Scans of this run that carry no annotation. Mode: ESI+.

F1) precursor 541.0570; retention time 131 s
mass/charge	Int.
155.9851	4
156.0099	25
157.0141	4
269.1384	5
271.0313	100
272.0325	14
273.0207	5
345.0053	3

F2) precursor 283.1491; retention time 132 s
mass/charge	Int.
97.0650	8
98.9704	7
143.0766	7
150.1245	5
153.0527	6
172.9402	10
184.0975	7
189.0403	6
201.1087	5
227.0404	7
233.0714	16
247.1239	6
249.1382	8
255.0029	6
265.1443	8
281.0966	8
281.1441	6
283.1516	100

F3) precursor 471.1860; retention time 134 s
mass/charge	Int.
181.1040	7
203.0647	7
225.0775	7
283.1456	8
286.0729	5
329.1079	7
337.0699	8
345.0859	5
363.0296	6
363.9617	10
402.4473	9
410.6637	6
426.4930	8
442.9412	7
445.1696	6
465.1813	9
469.1674	24
471.1791	100

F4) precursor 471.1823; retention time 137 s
mass/charge	Int.
168.0542	11
232.0181	11
233.0681	10
234.0847	12
242.0026	10
243.0950	9
268.1054	9
279.1049	10
283.1411	9
284.9459	9
304.9896	9
305.1285	10
365.1058	8
368.2009	9
369.6805	8
469.1218	8
469.1687	20
471.1845	100

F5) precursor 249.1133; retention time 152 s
mass/charge	Int.
129.0581	6
142.0664	6
144.9786	6
147.0741	5
159.0774	19
160.0567	9
163.0376	7
186.0608	8
187.0718	15
189.0221	8
193.0832	6
204.0749	10
205.0903	26
206.0776	7
207.0511	6
231.1386	9
238.9453	6
249.1158	100

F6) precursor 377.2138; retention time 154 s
mass/charge	Int.
89.0582	6
158.9959	5
221.0359	6
236.2515	9
248.0672	6
301.0970	5
305.0675	9
305.0948	7
308.9608	5
312.9323	5
320.0983	16
321.1131	6
324.0146	8
336.0737	5
366.1670	6
375.1294	8
375.1985	12
377.2183	100

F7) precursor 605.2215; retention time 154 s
mass/charge	Int.
224.0463	8
235.0992	7
285.1005	8
296.0388	7
321.1378	9
323.0775	5
365.0916	7
366.0641	8
366.0883	6
377.0697	5
409.0513	8
412.0847	6
412.1117	10
466.0115	6
517.4360	6
575.1846	7
603.1911	10
605.2240	100

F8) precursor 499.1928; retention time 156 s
mass/charge	Int.
133.0816	7
137.0590	6
145.0460	8
149.0601	7
185.0836	14
187.0848	10
202.0478	6
205.0682	11
303.0678	11
305.0525	7
347.0517	6
363.1521	9
402.0159	8
437.9718	10
441.1149	9
454.1277	7
496.6849	9
499.1970	100

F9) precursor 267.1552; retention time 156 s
mass/charge	Int.
84.9597	7
151.0746	8
152.0548	8
153.0849	4
158.0303	5
167.1015	5
173.0664	8
176.9888	5
177.1002	5
180.9833	7
189.0852	5
191.0679	4
201.0606	5
215.1044	4
249.1090	12
249.1460	5
252.0595	5
267.1538	100

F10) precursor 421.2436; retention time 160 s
mass/charge	Int.
217.0747	6
223.0428	6
230.0925	7
239.1565	6
248.0905	7
257.0381	9
258.0829	9
266.1693	6
268.9398	6
328.9326	6
337.8958	6
343.1292	7
345.0617	8
363.0985	8
371.9944	6
414.7463	9
419.2188	10
421.2417	100

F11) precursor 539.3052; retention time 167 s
mass/charge	Int.
151.0422	3
181.0485	12
191.0092	3
200.9316	4
202.0639	3
227.0081	3
283.0995	3
363.1100	3
426.5022	3
428.4967	4
469.1354	3
471.1209	3
479.0374	3
484.0717	3
492.1376	3
536.3239	3
537.1557	3
539.3041	100

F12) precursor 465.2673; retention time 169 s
mass/charge	Int.
85.0293	4
123.0470	3
141.0477	3
151.0375	11
207.0447	8
219.0450	4
250.1165	4
253.0790	4
273.0888	3
298.1178	4
320.0741	4
322.2950	5
343.1599	4
407.2161	4
431.1566	4
446.1817	4
459.1929	5
465.2674	100

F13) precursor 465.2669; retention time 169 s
mass/charge	Int.
110.0310	4
137.0590	3
151.0346	11
162.9887	4
169.0475	8
178.0465	5
219.0648	5
235.0526	4
286.0977	4
310.0617	5
353.0235	4
381.0637	4
383.1500	4
393.1002	4
407.1947	4
416.1422	4
433.2505	3
465.2666	100

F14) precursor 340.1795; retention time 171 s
mass/charge	Int.
87.0422	5
130.9994	5
133.0990	5
138.0323	6
143.1018	7
144.0781	6
144.9816	6
199.1154	5
211.0677	8
232.9720	6
255.0694	6
255.0905	5
270.0939	4
283.0043	5
289.1014	5
303.1391	4
338.1631	9
340.1757	100

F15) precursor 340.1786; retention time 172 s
mass/charge	Int.
131.0713	5
149.0305	5
164.1055	6
171.0326	4
177.0433	7
177.1144	4
181.0416	4
189.0087	3
229.1070	5
232.0315	5
259.0576	4
279.1577	4
283.2998	9
305.1848	4
314.3854	5
332.1678	5
340.1769	100

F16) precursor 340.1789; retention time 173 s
mass/charge	Int.
98.9751	7
136.0712	7
137.0581	7
138.0447	7
189.0752	10
192.0956	7
207.0564	7
235.0897	7
243.0480	8
263.0854	13
266.1127	9
273.1843	8
275.0541	7
277.0980	7
310.0957	11
311.1240	7
321.0685	8
340.1781	100

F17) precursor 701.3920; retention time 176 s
mass/charge	Int.
129.1021	1
263.0945	2
323.1368	2
324.2179	2
353.2040	2
388.0357	2
390.0954	2
392.2023	2
475.1122	2
478.4033	2
515.5321	2
525.1525	2
611.6381	2
644.0189	13
645.0288	2
650.0101	2
698.4357	2
701.3931	100

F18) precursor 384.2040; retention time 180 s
mass/charge	Int.
144.0750	4
210.1164	3
213.0290	3
237.0025	3
237.9676	3
240.1169	4
247.0887	4
249.0375	3
265.0737	3
284.2130	3
285.0381	3
285.9444	4
302.0089	3
359.1912	4
374.1769	3
375.1808	4
382.1980	3
384.2045	100

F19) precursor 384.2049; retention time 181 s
mass/charge	Int.
133.0909	7
157.0178	4
163.0235	4
173.1180	4
201.0902	3
203.0516	4
311.9563	3
322.1116	4
323.1495	3
336.0052	3
341.0903	4
347.0292	5
349.2439	3
351.1989	4
358.1281	3
361.0882	4
382.2032	7
384.2044	100

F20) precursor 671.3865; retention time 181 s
mass/charge	Int.
81.0309	3
97.0304	3
195.0382	3
232.9128	4
313.0621	4
325.1303	5
389.0205	3
391.0711	4
411.0302	4
425.2592	4
538.0499	5
548.1149	4
549.6274	4
563.1704	3
668.1419	4
668.3099	5
669.2776	4
671.3837	100

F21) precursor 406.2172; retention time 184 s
mass/charge	Int.
87.0398	5
89.0606	10
98.9869	5
123.0409	5
128.9906	5
133.0888	6
196.0914	5
247.0539	6
254.1398	6
276.1500	5
289.1370	7
298.1636	8
336.9169	6
359.6942	7
379.1320	6
389.1642	5
403.7004	6
406.2130	100

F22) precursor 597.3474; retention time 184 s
mass/charge	Int.
86.0958	6
181.0385	6
191.0933	5
242.0214	5
281.1241	6
352.9962	5
365.2012	5
389.3185	5
402.1185	5
433.1521	5
443.4717	5
444.1869	4
500.1978	6
510.2389	7
595.0413	5
595.3082	6
595.5613	5
597.3423	100

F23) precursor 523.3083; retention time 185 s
mass/charge	Int.
147.0414	7
171.1152	9
218.0750	11
229.0533	7
242.0067	10
266.0951	12
271.1321	11
283.9406	8
295.0679	10
319.1180	10
338.0446	9
365.2074	8
368.2045	7
370.1144	8
433.1227	12
481.2697	9
521.3127	8
523.3070	100

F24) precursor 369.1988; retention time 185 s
mass/charge	Int.
143.0279	10
148.0294	8
168.0768	8
177.1129	7
211.0705	8
218.9820	10
227.9611	8
249.1069	11
254.0615	13
265.9833	10
307.9972	8
314.9680	7
341.9216	8
349.1955	8
351.2144	7
367.0746	8
367.2090	71
369.2004	100

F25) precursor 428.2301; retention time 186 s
mass/charge	Int.
89.0563	3
93.0665	3
111.0802	4
144.0772	8
169.0827	3
186.1200	3
193.0845	3
210.1174	3
232.1303	3
266.0837	3
352.0456	3
377.1965	3
387.1117	3
388.0978	3
397.0592	3
410.1725	3
426.2281	3
428.2300	100

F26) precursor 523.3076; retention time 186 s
mass/charge	Int.
101.0276	7
160.0742	9
181.0473	29
185.0777	12
185.0975	9
194.0143	6
199.0269	6
203.0548	5
223.0445	7
227.0449	6
255.1052	5
339.0977	8
343.1029	5
352.1981	8
410.9688	6
521.1591	5
521.2852	6
523.3062	100

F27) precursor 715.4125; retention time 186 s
mass/charge	Int.
193.1032	12
258.1234	8
309.1001	8
317.0677	9
373.0004	9
376.4011	8
424.9770	8
426.9832	12
491.0123	10
514.8471	13
519.5699	7
561.4902	10
566.5427	17
567.0126	7
580.7477	10
600.5226	9
622.0275	17
715.4044	100

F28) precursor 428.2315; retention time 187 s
mass/charge	Int.
89.0501	5
132.0768	3
156.1529	4
169.0909	4
181.0490	3
188.1042	6
210.1133	3
232.0726	4
342.1185	3
343.1293	3
360.0587	5
381.1296	3
399.0627	4
411.1775	3
417.2380	3
425.7336	7
426.2195	3
428.2297	100

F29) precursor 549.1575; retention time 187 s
mass/charge	Int.
109.0984	7
196.0322	6
206.0505	6
207.0643	6
209.0826	7
236.9560	7
297.2390	10
344.1906	9
356.1205	6
392.0893	7
445.2505	6
486.0591	9
487.1901	10
493.7946	8
519.1096	6
531.1018	8
547.3057	8
549.1617	100

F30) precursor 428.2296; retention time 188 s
mass/charge	Int.
124.0468	6
196.9608	4
208.9960	4
212.1127	5
232.0650	8
283.0943	4
299.0853	5
311.2278	5
332.0296	5
367.0904	4
369.0516	4
377.9120	5
404.0212	5
417.2328	5
425.2269	10
425.4670	4
425.7163	14
428.2345	100

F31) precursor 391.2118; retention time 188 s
mass/charge	Int.
80.0541	6
89.0608	4
166.0896	7
212.0201	6
229.0703	4
263.0142	4
295.0082	4
298.0118	4
308.0154	6
325.1695	4
339.7452	4
357.1056	5
369.0086	5
388.7006	19
389.1553	6
389.1805	7
389.2127	5
391.2120	100

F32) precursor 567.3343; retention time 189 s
mass/charge	Int.
140.0686	7
142.0222	4
183.0437	5
207.0326	10
225.0436	5
245.0642	4
268.9729	5
279.0966	5
324.8982	5
343.0956	5
348.9718	4
389.4490	6
450.1659	8
458.1636	5
483.1425	6
503.1007	8
565.8054	5
567.3356	100

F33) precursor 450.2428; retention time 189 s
mass/charge	Int.
132.0739	3
144.0742	4
149.0113	3
155.1071	4
188.1021	6
196.0829	3
200.9741	4
207.0475	4
218.0995	3
232.1262	4
272.0876	3
307.0815	5
326.0479	3
393.8723	4
434.6860	3
447.2234	4
447.7332	7
450.2424	100

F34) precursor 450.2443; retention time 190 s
mass/charge	Int.
90.0649	6
132.9908	5
158.1235	8
166.0940	6
188.1041	5
193.0145	5
232.1264	7
280.9781	6
290.9343	5
306.8991	5
326.1303	5
365.0106	7
420.5125	6
422.9771	7
447.2426	6
447.7348	14
448.2495	14
450.2423	100

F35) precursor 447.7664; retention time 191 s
mass/charge	Int.
87.0462	34
89.0579	48
133.0847	37
174.9911	52
188.0290	38
188.1019	100
196.0938	51
232.1303	38
233.0705	68
264.0241	52
321.9193	49
327.1866	57
402.1743	45
413.2274	51
425.7307	51
434.2766	43
439.2256	43
439.7605	34

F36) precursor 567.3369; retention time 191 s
mass/charge	Int.
124.0423	9
133.0843	11
169.0533	9
184.0714	16
193.0735	7
205.0656	7
216.0898	7
218.9168	7
232.9156	7
302.9477	7
333.3268	9
392.0048	11
499.4548	8
509.2602	9
533.3118	9
565.1732	7
565.3011	12
567.3345	100

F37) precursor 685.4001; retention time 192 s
mass/charge	Int.
249.9708	6
271.0965	3
338.1277	3
352.0939	3
399.0319	3
413.0354	6
419.4631	4
501.4320	4
517.1765	3
521.3316	3
539.4823	4
565.1975	4
581.9720	4
583.4085	4
667.6887	4
682.2577	4
683.3636	3
685.3966	100

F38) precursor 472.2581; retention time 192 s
mass/charge	Int.
89.0607	4
110.9801	3
133.0827	4
134.0905	4
163.0382	4
166.0887	3
169.1293	4
210.1277	6
244.0434	3
296.1458	4
327.1184	5
376.9844	4
447.7398	4
452.0104	5
461.2630	4
469.2463	15
469.7616	10
472.2554	100

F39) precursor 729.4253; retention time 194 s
mass/charge	Int.
199.0772	7
239.0547	7
259.1165	6
324.9319	6
336.9247	9
351.2277	6
392.9299	6
423.0912	6
433.2209	7
441.0031	8
441.0717	6
457.1310	6
491.9377	13
606.8340	7
634.7158	7
635.0264	7
727.2860	7
729.4238	100

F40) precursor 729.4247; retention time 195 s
mass/charge	Int.
130.9353	6
181.0457	5
227.0662	5
236.0859	6
244.1424	6
344.9148	5
356.1023	6
454.2890	5
454.7651	5
465.0869	5
473.9734	6
481.0561	7
567.0771	7
573.2708	6
608.4178	5
622.0317	8
645.0161	6
729.4231	100

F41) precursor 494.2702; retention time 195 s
mass/charge	Int.
188.1050	4
194.0887	4
254.1392	4
334.9142	3
338.0482	4
339.1482	3
371.0839	4
381.0845	4
420.9131	4
432.0243	5
455.8653	3
460.4784	4
491.2580	8
491.7639	6
491.7903	9
492.2649	5
492.2941	4
494.2681	100

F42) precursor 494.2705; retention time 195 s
mass/charge	Int.
80.0556	5
89.0607	9
144.0756	7
148.9867	4
167.0989	5
188.0998	6
196.1033	6
210.1130	4
232.1268	5
254.1436	5
288.1424	4
451.0789	5
481.7287	5
483.1485	6
491.1992	5
491.2587	10
491.7651	6
494.2679	100

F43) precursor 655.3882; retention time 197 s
mass/charge	Int.
184.0719	5
231.0008	3
249.1527	4
265.1345	3
284.9980	3
356.0549	4
400.0135	4
411.8736	4
423.9175	3
436.9275	3
473.0531	3
495.0980	4
539.1443	3
569.1705	3
598.2146	3
653.2145	6
653.3882	5
655.3878	100

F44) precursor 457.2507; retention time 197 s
mass/charge	Int.
162.1351	8
193.0900	8
199.1253	8
207.0684	8
219.0284	5
239.1230	6
249.0299	9
263.0811	6
265.0714	5
283.1692	12
400.0097	5
413.0503	7
450.0861	8
454.2373	10
455.1491	5
455.1869	8
455.2417	5
457.2561	100

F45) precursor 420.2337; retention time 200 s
mass/charge	Int.
105.0669	7
111.0791	8
144.0764	10
157.0157	8
157.0445	10
243.0621	7
259.0516	13
283.1008	10
297.9794	12
304.9878	9
306.0985	8
331.9618	7
360.1199	9
388.1887	7
404.1343	8
406.1264	8
417.7220	10
420.2332	100

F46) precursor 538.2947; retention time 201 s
mass/charge	Int.
166.0894	3
188.0996	3
196.9259	3
236.0296	3
251.0864	3
258.8686	3
267.0211	3
289.1604	4
302.1098	3
332.2326	3
464.1836	4
526.1214	3
527.8035	8
535.2895	16
535.7858	6
535.8237	9
536.3027	4
538.2981	100

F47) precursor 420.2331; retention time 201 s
mass/charge	Int.
119.0948	6
122.0622	6
141.0943	8
155.0995	7
164.9298	7
229.1033	7
260.1154	5
265.1054	6
269.0605	6
271.1367	7
283.0767	7
296.1720	10
307.1503	5
348.0264	5
365.0461	6
409.7565	7
418.2073	8
420.2314	100

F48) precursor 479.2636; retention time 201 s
mass/charge	Int.
115.0525	6
133.0859	11
151.0859	7
155.9608	8
166.1813	6
175.0066	6
177.1117	7
185.0433	6
210.1138	7
233.1256	5
239.1361	5
241.0672	5
249.1681	5
272.1266	7
357.1716	5
417.1433	5
477.2475	7
479.2653	100

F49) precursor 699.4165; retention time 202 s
mass/charge	Int.
173.0606	4
199.0449	4
252.0288	5
286.8982	5
318.7333	4
335.1192	7
368.9479	4
385.1546	4
405.0760	4
503.9250	7
534.1927	6
539.9185	5
580.5167	5
643.0635	4
644.0165	15
696.3280	4
697.2515	25
699.4136	100

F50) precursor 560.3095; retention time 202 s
mass/charge	Int.
133.0848	5
147.0989	7
175.0985	6
177.1116	9
250.1864	4
262.1343	4
290.9923	6
321.2678	4
472.0243	5
501.3315	4
530.3675	4
549.8195	7
557.3069	6
557.8041	5
557.8321	6
558.1652	4
558.3279	4
560.3099	100

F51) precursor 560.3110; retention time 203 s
mass/charge	Int.
89.0573	4
166.0876	5
189.0060	4
254.1409	4
262.1208	3
323.1973	3
340.1594	6
365.0960	3
365.2695	3
423.0999	3
431.9381	4
435.2303	4
478.1464	3
485.1163	5
507.0807	3
557.3007	20
558.7657	3
560.3099	100

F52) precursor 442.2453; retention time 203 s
mass/charge	Int.
89.0637	17
133.0862	8
184.0998	10
204.0062	9
221.2104	11
225.1001	8
227.1249	8
231.0241	8
240.9500	9
261.1524	14
273.1571	10
313.2147	8
381.1511	10
408.0556	8
425.0862	14
439.2388	12
439.7490	8
442.2446	100

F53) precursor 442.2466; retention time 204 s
mass/charge	Int.
85.0596	12
89.0560	12
125.0560	10
133.0865	17
149.0620	11
177.1126	13
187.0809	12
227.0893	9
247.0730	11
265.0604	9
271.9336	10
287.0337	10
287.3409	11
293.0547	11
314.1086	13
439.2377	14
440.2502	11
442.2474	100

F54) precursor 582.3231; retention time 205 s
mass/charge	Int.
177.0533	4
177.1054	4
184.0702	4
188.1038	4
263.1326	4
271.1406	5
275.0905	4
305.0848	4
444.4304	4
458.0216	4
493.5750	4
528.9837	4
558.0244	5
558.0745	5
579.2704	4
579.3625	5
579.8273	9
582.3232	100

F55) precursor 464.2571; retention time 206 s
mass/charge	Int.
123.0403	5
200.0639	6
218.1007	8
233.0481	5
242.0895	6
282.9700	7
303.0277	6
305.1123	5
326.1215	7
333.1562	6
336.0860	6
350.1762	5
432.2245	6
445.6639	6
461.2585	33
461.7448	10
462.2589	11
464.2576	100

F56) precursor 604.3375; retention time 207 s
mass/charge	Int.
87.0442	4
178.1144	5
185.1124	4
206.9333	3
215.9814	4
254.1430	4
279.0775	4
295.0410	4
297.1671	5
298.1666	5
384.2240	5
413.9748	3
479.8519	4
551.3098	4
593.8422	6
601.3385	10
601.8204	7
604.3386	100

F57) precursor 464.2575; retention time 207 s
mass/charge	Int.
101.0572	6
107.0494	16
124.0647	7
147.1040	8
165.0834	11
173.0589	11
177.1111	13
180.9424	6
283.1686	12
306.1586	7
308.9576	7
325.8634	8
338.9080	8
345.0968	6
369.9961	10
371.0233	6
389.9809	7
464.2584	100

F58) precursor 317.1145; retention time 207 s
mass/charge	Int.
85.0275	12
87.0458	12
107.0487	34
122.9699	10
146.0211	11
158.9971	16
185.0398	25
187.0098	9
201.0051	13
213.0318	9
226.1053	10
242.0966	10
257.0850	13
260.0966	35
267.0905	10
291.0371	10
315.1713	21
317.1121	100

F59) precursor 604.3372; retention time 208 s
mass/charge	Int.
124.0776	10
133.0847	16
153.0511	8
164.0982	8
175.0972	8
179.1195	9
221.1376	17
291.1167	8
351.0895	8
393.8678	9
451.1090	8
504.1209	8
517.4341	9
593.8502	14
601.2515	14
601.2970	9
601.8560	13
604.3361	100

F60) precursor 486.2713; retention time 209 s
mass/charge	Int.
89.0638	15
124.0819	7
133.0877	12
144.0760	7
167.0662	8
177.1041	8
181.0720	7
199.0193	8
199.1261	8
215.1393	8
249.0706	7
288.0934	8
334.1152	9
340.9167	7
346.9588	7
348.0418	8
483.2643	21
486.2780	100

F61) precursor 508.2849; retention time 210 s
mass/charge	Int.
89.0585	12
133.0817	8
149.0474	8
173.0974	9
189.0589	10
190.0303	8
245.0702	8
259.0808	10
269.9682	10
277.0762	9
297.0435	10
297.1519	15
380.1000	8
449.0421	7
467.8989	9
484.9873	10
505.2805	18
508.2801	100

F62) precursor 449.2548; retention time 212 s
mass/charge	Int.
89.0597	10
133.0792	10
139.0514	10
166.0885	9
173.0969	11
232.1404	10
257.1075	10
257.1414	9
260.9759	10
344.1037	9
361.0216	10
363.0325	11
382.8252	10
390.0429	9
417.2179	10
447.0219	10
447.2410	15
449.2570	100

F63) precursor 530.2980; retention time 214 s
mass/charge	Int.
89.0587	8
133.0861	9
177.1092	16
207.0688	6
221.1333	7
351.9691	8
367.1396	9
377.1081	6
400.6597	7
403.1962	7
417.1529	7
436.3228	6
465.0901	7
473.1254	6
519.8093	9
527.2747	8
527.7947	18
530.2974	100

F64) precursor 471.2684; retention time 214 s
mass/charge	Int.
87.0425	11
158.0721	8
177.1061	11
231.1507	9
238.9864	9
247.0868	8
260.9552	9
301.0785	10
319.1614	9
343.0371	10
391.0042	9
436.8117	8
447.1124	9
468.2711	9
468.7632	19
469.2080	12
469.2611	14
471.2672	100

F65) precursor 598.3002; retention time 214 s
mass/charge	Int.
133.0806	8
177.0369	8
184.0723	100
185.0771	8
253.1350	8
265.1494	10
279.1414	10
322.9012	10
334.1089	8
335.1855	8
364.0296	10
377.0031	8
411.9924	8
470.9595	9
495.2758	8
595.3709	39
596.3428	12
598.2985	38

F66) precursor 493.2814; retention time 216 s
mass/charge	Int.
89.0460	5
133.0714	5
211.1657	6
255.0647	7
300.9987	6
302.9341	6
318.0965	5
324.2982	6
332.9663	6
336.0381	5
428.1971	7
446.7480	5
457.0740	9
459.2960	7
461.1127	6
462.2725	5
490.7742	9
493.2816	100

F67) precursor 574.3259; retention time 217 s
mass/charge	Int.
152.9306	6
194.9621	9
234.1117	6
247.1727	10
306.1457	9
316.9349	8
334.7988	11
353.0330	8
413.2934	6
444.2312	12
450.0497	8
453.4413	8
476.0873	8
530.0895	11
571.3167	6
571.9847	9
572.0605	13
574.3234	100

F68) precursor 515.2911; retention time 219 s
mass/charge	Int.
98.9770	8
118.0008	6
131.0638	6
133.0833	6
140.0945	6
151.1104	7
157.0056	7
173.0973	9
238.1028	6
251.0843	7
311.0873	11
333.1366	11
361.7002	9
375.2357	7
490.7638	6
513.2772	25
513.6201	13
515.2949	100

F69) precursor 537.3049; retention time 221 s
mass/charge	Int.
80.0533	8
165.0870	10
177.1063	8
187.0186	10
198.9368	9
239.1346	8
240.1151	7
262.1243	7
332.8643	7
344.3694	10
355.0500	11
361.9964	9
447.0679	7
519.1874	9
526.3283	9
534.2991	17
535.3203	14
537.3016	100

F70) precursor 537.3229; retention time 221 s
mass/charge	Int.
89.0621	50
107.0858	22
133.0819	37
146.0936	21
161.0877	20
166.0928	35
232.1302	31
235.7893	36
243.1600	21
298.1722	22
332.2101	20
358.0670	20
414.8485	24
448.0984	24
452.9193	27
456.6757	20
512.7645	20
535.3257	100

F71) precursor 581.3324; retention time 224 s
mass/charge	Int.
133.0787	9
184.0748	17
195.1269	9
205.1185	9
265.1693	9
272.9676	9
360.9716	10
477.1042	9
499.0961	9
562.6251	18
562.9678	9
563.9673	12
570.3798	9
573.0454	12
578.8640	10
579.3117	11
579.3517	10
581.3333	100

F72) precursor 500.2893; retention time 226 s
mass/charge	Int.
89.0609	9
95.0546	10
111.0714	10
151.0778	11
166.0829	15
175.0928	10
261.1308	11
267.0881	12
327.6805	13
351.6593	9
364.0638	9
402.1621	10
417.0837	13
440.4826	9
445.1978	10
449.8659	12
497.2788	27
500.2928	100

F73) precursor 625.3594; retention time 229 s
mass/charge	Int.
243.9401	4
245.9363	4
267.9410	3
287.9468	3
393.9726	4
475.9945	4
477.9891	4
540.0057	10
558.0195	4
622.0290	100
623.0330	24

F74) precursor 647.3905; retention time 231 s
mass/charge	Int.
133.0869	8
145.0863	11
202.9382	10
203.1185	9
249.1590	7
265.1652	7
312.1646	12
321.1396	8
334.1787	7
369.9799	10
381.0589	7
381.1435	19
481.0615	7
644.0100	100
644.2849	7
645.0137	29
645.3808	12
645.7016	14
